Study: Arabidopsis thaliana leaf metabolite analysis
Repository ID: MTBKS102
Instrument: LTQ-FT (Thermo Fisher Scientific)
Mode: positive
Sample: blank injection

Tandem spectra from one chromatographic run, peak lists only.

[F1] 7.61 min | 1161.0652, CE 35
609.238,334
610.492,94
804.299,129
914.481,53
1013.839,189
1023.417,184
1044.702,133
1058.251,94
1061.067,80
1065.474,347
1070.411,92
1078.376,69
1081.653,393
1082.769,600
1100.266,563
1101.598,999
1102.706,250
1112.463,115
1113.288,326
1123.745,117
1126.980,291
1128.543,236
1135.833,272
1141.724,295
1142.618,202

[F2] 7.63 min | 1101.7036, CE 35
339.166,51
485.283,107
486.231,109
504.270,43
536.296,47
607.360,99
632.326,55
647.292,249
648.376,54
665.264,999
666.213,342
834.181,57
891.512,57
892.416,111
1043.389,338
1044.475,120
1083.640,203
1084.655,166

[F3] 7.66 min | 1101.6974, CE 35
339.249,57
485.311,163
486.282,80
504.237,60
607.216,88
647.274,192
648.372,85
665.216,999
666.244,239
745.311,56
834.431,47
859.360,41
892.321,107
1043.432,340
1044.484,67
1083.596,241
1084.771,108

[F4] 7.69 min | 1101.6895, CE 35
339.120,57
485.263,152
486.242,100
607.233,121
632.285,49
647.269,208
665.234,999
666.255,247
891.562,66
892.366,118
1043.435,346
1044.510,66
1083.553,215
1084.592,113

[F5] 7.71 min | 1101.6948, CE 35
339.200,59
391.251,43
485.189,114
486.115,122
504.161,44
536.178,48
607.220,101
632.259,43
647.219,235
648.359,74
665.271,999
666.309,326
745.179,51
834.105,58
859.332,43
892.471,133
970.715,48
1043.343,285
1044.446,144
1083.488,231
1084.659,155

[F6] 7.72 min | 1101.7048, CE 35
339.299,53
485.282,123
486.213,93
536.185,57
607.388,116
647.275,167
648.193,49
665.286,999
666.316,251
892.345,121
1043.408,306
1044.396,79
1083.546,226
1084.680,113

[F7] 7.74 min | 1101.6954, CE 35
339.059,42
485.269,112
486.291,122
504.406,44
514.270,44
607.224,83
632.275,50
647.310,168
648.269,54
665.226,999
666.303,278
745.428,40
892.345,107
1043.382,338
1044.397,80
1083.530,205
1084.606,78

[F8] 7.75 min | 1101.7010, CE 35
339.132,64
485.230,165
486.184,140
504.234,62
607.282,128
632.345,42
647.213,226
648.333,77
665.202,999
666.379,281
745.266,57
834.441,49
859.533,42
891.415,76
892.342,171
1043.349,373
1044.492,99
1083.547,270
1084.588,196

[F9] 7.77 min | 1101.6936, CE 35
339.268,51
485.195,164
486.220,100
607.308,64
647.289,225
648.206,66
665.272,999
666.356,257
745.349,46
834.332,43
892.400,118
1043.346,322
1044.368,91
1083.571,221
1084.699,122

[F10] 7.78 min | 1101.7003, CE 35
391.283,41
485.327,112
486.306,84
607.251,120
647.301,216
648.306,81
665.202,999
666.343,259
834.291,42
891.490,48
892.414,134
1043.439,353
1044.463,86
1083.573,208
1084.615,137

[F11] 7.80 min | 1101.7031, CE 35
339.179,49
485.303,126
486.211,72
607.236,91
647.263,169
648.298,75
665.249,999
666.268,341
667.247,57
834.189,61
891.569,44
892.424,120
893.515,73
1043.419,337
1044.391,193
1083.659,165
1084.618,131
1085.712,51

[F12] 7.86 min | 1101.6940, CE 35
485.285,121
486.347,98
607.236,95
632.290,43
647.182,156
648.299,80
665.240,999
666.343,253
834.273,61
859.443,51
891.319,51
892.334,138
1043.396,342
1044.515,100
1083.538,255
1084.702,146

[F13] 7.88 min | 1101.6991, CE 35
339.291,43
485.297,135
486.217,119
607.334,109
632.398,45
647.259,222
648.349,82
665.236,999
666.298,274
834.434,40
859.426,52
891.462,41
892.344,138
1043.406,388
1044.069,43
1044.682,76
1083.583,232
1084.679,159

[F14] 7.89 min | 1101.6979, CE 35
485.260,110
486.218,86
607.315,78
632.253,55
647.246,201
648.376,62
665.256,999
666.235,269
745.323,49
891.437,48
892.371,129
1043.429,331
1083.616,191
1084.676,85

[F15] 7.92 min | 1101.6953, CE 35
339.279,53
485.282,119
486.166,105
504.368,61
607.185,74
632.365,60
647.272,233
648.334,58
665.250,999
666.316,241
834.400,49
859.477,48
891.316,41
892.348,125
1043.395,316
1044.497,89
1083.676,208
1084.654,92

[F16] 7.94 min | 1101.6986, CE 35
485.189,124
486.227,110
536.189,58
607.154,108
632.261,47
647.230,228
648.424,55
665.238,999
666.265,285
834.290,49
891.649,96
892.467,137
1043.427,290
1044.428,141
1083.488,230
1084.566,123

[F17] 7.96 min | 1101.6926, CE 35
339.224,57
391.162,47
485.319,120
486.231,114
504.352,65
536.329,41
607.406,111
632.366,45
647.290,263
648.412,101
665.275,999
666.270,387
745.396,56
859.606,45
891.576,79
892.388,135
1043.417,316
1044.399,144
1083.604,226
1084.725,120

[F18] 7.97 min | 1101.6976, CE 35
339.175,58
485.250,112
486.251,115
504.242,50
607.291,84
647.224,203
648.260,61
665.220,999
666.362,323
859.419,45
891.555,66
892.356,157
1043.384,368
1044.410,79
1083.607,209
1084.680,123

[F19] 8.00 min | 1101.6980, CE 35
339.195,53
485.231,100
486.240,111
514.239,49
607.304,92
647.244,240
648.288,83
665.274,999
666.260,268
834.381,52
859.463,49
891.404,41
892.264,129
1043.453,231
1044.518,82
1083.526,220
1084.588,87

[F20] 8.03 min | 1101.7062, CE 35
339.243,49
391.262,51
485.302,138
486.281,87
504.160,54
607.379,73
632.320,64
647.273,198
648.327,82
665.243,999
666.354,266
745.192,43
892.344,144
1043.430,334
1044.574,93
1083.598,212
1084.701,145

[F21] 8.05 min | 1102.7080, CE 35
339.262,66
485.301,90
486.311,107
607.264,89
632.276,44
647.293,176
648.292,98
665.280,999
666.252,387
667.270,49
834.345,55
891.576,51
892.343,154
893.406,53
1043.407,333
1044.383,187
1083.591,210
1084.632,145

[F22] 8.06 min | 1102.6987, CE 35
339.187,70
485.258,130
486.200,111
504.315,45
607.270,102
608.257,41
647.314,225
648.324,87
665.291,999
666.235,444
667.375,60
834.281,57
891.510,63
892.439,128
893.439,66
1043.430,349
1044.398,226
1083.567,187
1084.588,152
1085.520,44

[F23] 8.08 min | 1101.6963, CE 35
339.299,44
391.221,44
485.256,148
486.252,103
607.270,82
632.342,42
647.288,196
648.302,90
665.283,999
666.235,284
834.443,42
891.325,55
892.405,167
1043.397,291
1044.443,71
1083.570,249
1084.599,157

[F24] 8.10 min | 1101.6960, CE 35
339.361,61
485.251,100
486.232,107
504.258,52
514.331,46
598.381,41
607.225,87
632.314,48
647.250,194
648.399,67
665.261,999
666.320,279
745.313,45
834.428,57
891.386,53
892.341,151
893.315,45
1043.472,291
1044.426,109
1083.585,234
1084.636,83

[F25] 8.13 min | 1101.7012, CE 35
339.187,66
485.247,94
486.286,109
607.258,83
632.454,40
647.230,177
648.293,74
665.305,999
666.351,312
745.352,48
892.340,169
988.389,58
1043.470,289
1044.449,78
1083.506,219
1084.539,96

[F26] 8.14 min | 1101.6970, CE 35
485.288,122
486.342,81
607.201,95
647.264,197
648.313,63
665.263,999
666.302,270
891.508,60
892.365,111
893.285,47
1043.406,345
1044.546,82
1083.629,241
1084.709,91

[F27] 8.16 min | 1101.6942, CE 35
485.253,125
486.281,101
536.167,47
607.164,87
632.201,42
647.260,170
648.305,62
665.207,999
666.368,214
834.273,63
859.217,42
891.513,55
892.441,112
1043.403,302
1044.456,67
1083.542,183
1084.574,115

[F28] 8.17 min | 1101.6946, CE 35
339.147,41
485.334,133
486.337,110
504.390,40
598.412,44
607.195,109
632.226,46
647.306,219
648.398,64
665.269,999
666.299,328
834.291,60
859.442,53
891.471,72
892.324,166
1043.427,303
1044.556,85
1083.622,188
1084.701,161

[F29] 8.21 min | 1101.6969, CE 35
339.246,60
485.251,116
486.248,94
504.316,42
514.227,42
607.409,68
647.268,215
648.324,71
665.285,999
666.246,327
745.419,55
834.461,43
891.669,52
892.417,115
1043.441,334
1044.488,67
1083.493,228
1084.483,146

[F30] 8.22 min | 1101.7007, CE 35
485.233,126
486.361,117
504.290,43
607.300,100
647.294,215
648.359,81
665.269,999
666.194,215
892.307,116
1043.354,304
1044.326,71
1083.569,219
1084.686,107

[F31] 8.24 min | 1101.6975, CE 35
339.367,58
485.240,120
486.176,56
504.304,47
536.206,40
607.290,51
647.213,183
648.209,57
665.289,999
666.343,224
891.528,70
892.386,122
1043.403,328
1044.475,123
1083.568,191
1084.658,131

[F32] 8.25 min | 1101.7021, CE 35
339.123,65
391.245,49
485.252,116
486.229,128
607.273,83
632.453,67
647.295,181
648.225,80
665.272,999
666.392,297
859.292,49
891.623,67
892.489,115
1043.376,379
1044.507,89
1083.421,248
1084.529,126

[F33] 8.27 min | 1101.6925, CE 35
339.352,58
485.279,145
486.169,100
504.215,54
514.333,45
607.372,68
632.242,65
647.240,201
648.358,70
665.289,999
666.284,305
745.461,60
834.365,41
892.426,145
1043.415,372
1044.440,125
1083.610,248
1084.623,140

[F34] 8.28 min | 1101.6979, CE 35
485.291,125
486.286,97
536.097,54
607.295,78
632.311,47
647.243,155
648.348,58
665.233,999
666.368,261
834.376,43
891.701,70
892.502,131
1043.397,356
1044.544,84
1083.567,211
1084.713,103

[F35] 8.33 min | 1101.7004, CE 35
339.321,47
485.324,138
486.233,108
504.258,43
607.213,93
647.246,206
648.325,68
665.195,999
666.300,250
834.297,52
859.465,54
891.749,80
892.393,106
1043.404,336
1044.401,62
1083.546,240
1084.663,110

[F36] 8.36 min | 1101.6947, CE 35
339.117,41
485.216,159
486.219,104
504.359,49
607.302,118
632.211,61
647.237,186
648.417,63
665.265,999
666.287,250
745.331,43
834.292,47
891.638,60
892.466,112
1043.404,335
1044.451,84
1083.571,221
1084.527,140

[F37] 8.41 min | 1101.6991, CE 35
339.240,41
485.303,132
486.270,108
607.272,99
632.284,53
647.291,215
648.249,48
665.258,999
666.272,263
745.373,43
834.406,42
892.328,116
893.416,42
1043.419,360
1044.534,79
1083.606,212
1084.662,122

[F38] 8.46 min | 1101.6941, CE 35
339.151,70
485.284,131
486.275,69
607.267,88
632.231,55
647.302,190
648.350,66
665.255,999
666.285,286
834.390,40
891.570,52
892.383,123
1043.421,337
1044.556,64
1083.634,252
1084.644,146

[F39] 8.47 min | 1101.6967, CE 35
339.141,55
485.246,171
486.225,102
514.273,43
607.174,117
647.258,214
648.231,76
665.230,999
666.349,280
859.363,58
891.544,74
892.457,115
970.363,44
1043.481,353
1044.441,93
1083.580,206
1084.671,135

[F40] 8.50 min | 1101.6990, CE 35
485.252,128
486.247,148
536.095,44
607.236,95
632.308,47
647.281,210
648.268,73
665.263,999
666.216,232
859.214,74
892.346,141
1043.475,316
1044.432,97
1083.520,213
1084.557,144

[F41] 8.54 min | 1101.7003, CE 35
339.188,52
485.351,120
486.193,86
504.318,42
536.174,52
607.263,106
632.407,55
647.248,181
648.302,65
665.232,999
666.221,272
891.428,45
892.325,160
1043.318,306
1044.495,104
1083.590,184
1084.574,110

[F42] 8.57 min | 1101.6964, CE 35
339.152,66
485.233,128
486.197,81
514.249,48
607.242,100
632.338,45
647.250,203
648.396,82
665.255,999
666.243,287
859.275,41
891.404,48
892.394,161
1043.392,364
1044.443,117
1083.592,261
1084.668,115

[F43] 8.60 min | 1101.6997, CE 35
339.139,68
485.288,133
486.259,78
504.224,47
607.274,85
632.311,41
647.309,213
648.304,74
665.267,999
666.289,215
834.416,44
891.297,58
892.307,161
1043.430,343
1044.450,57
1083.534,238
1084.640,127

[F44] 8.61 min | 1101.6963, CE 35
339.251,43
485.267,116
486.214,117
536.245,49
607.250,76
632.318,45
647.244,215
648.258,84
665.241,999
666.355,261
745.305,46
891.479,53
892.376,108
1043.433,294
1044.536,86
1083.631,261
1084.786,89

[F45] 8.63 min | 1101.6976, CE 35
339.153,61
485.297,109
486.285,79
607.259,107
632.325,48
647.288,177
648.370,60
665.241,999
666.249,210
891.399,67
892.336,115
1043.405,305
1044.473,55
1083.522,224
1084.655,111

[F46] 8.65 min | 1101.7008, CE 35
339.255,53
485.225,144
486.247,128
504.190,45
607.381,94
632.283,59
647.222,188
648.254,81
665.294,999
666.353,258
745.237,45
859.422,41
891.664,55
892.405,126
1043.359,349
1044.464,63
1083.573,243
1084.526,130

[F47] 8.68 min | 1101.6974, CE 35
339.254,49
485.342,137
486.212,85
607.307,83
608.300,46
632.367,45
647.280,222
648.393,77
665.254,999
666.308,273
745.325,50
891.407,57
892.371,132
1043.411,319
1044.541,86
1083.623,197
1084.611,143

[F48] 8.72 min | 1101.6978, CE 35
339.204,70
485.271,116
486.369,91
504.338,41
607.312,61
632.260,43
647.236,268
648.264,63
665.238,999
666.312,235
745.381,41
834.203,57
891.259,45
892.309,118
1043.351,332
1044.395,101
1083.554,234
1084.611,135

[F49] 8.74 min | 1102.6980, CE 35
339.148,46
485.337,129
486.270,75
504.388,49
536.270,46
607.314,70
632.258,49
647.320,199
648.276,70
665.259,999
666.271,370
667.294,61
834.116,74
892.381,143
893.297,58
1043.417,305
1044.473,210
1083.558,195
1084.607,126
1085.631,49

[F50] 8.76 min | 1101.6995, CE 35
339.087,49
485.334,147
486.193,108
504.297,56
514.177,56
607.215,85
647.243,189
648.286,70
665.283,999
666.337,340
745.444,45
859.345,46
891.367,54
892.371,136
1043.393,299
1044.476,95
1083.639,253
1084.672,125

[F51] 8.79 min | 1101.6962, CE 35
339.125,68
485.213,113
486.211,105
607.269,84
647.267,225
648.432,73
665.288,999
666.260,299
892.297,117
893.401,42
1043.377,348
1044.471,67
1083.539,235
1084.631,123
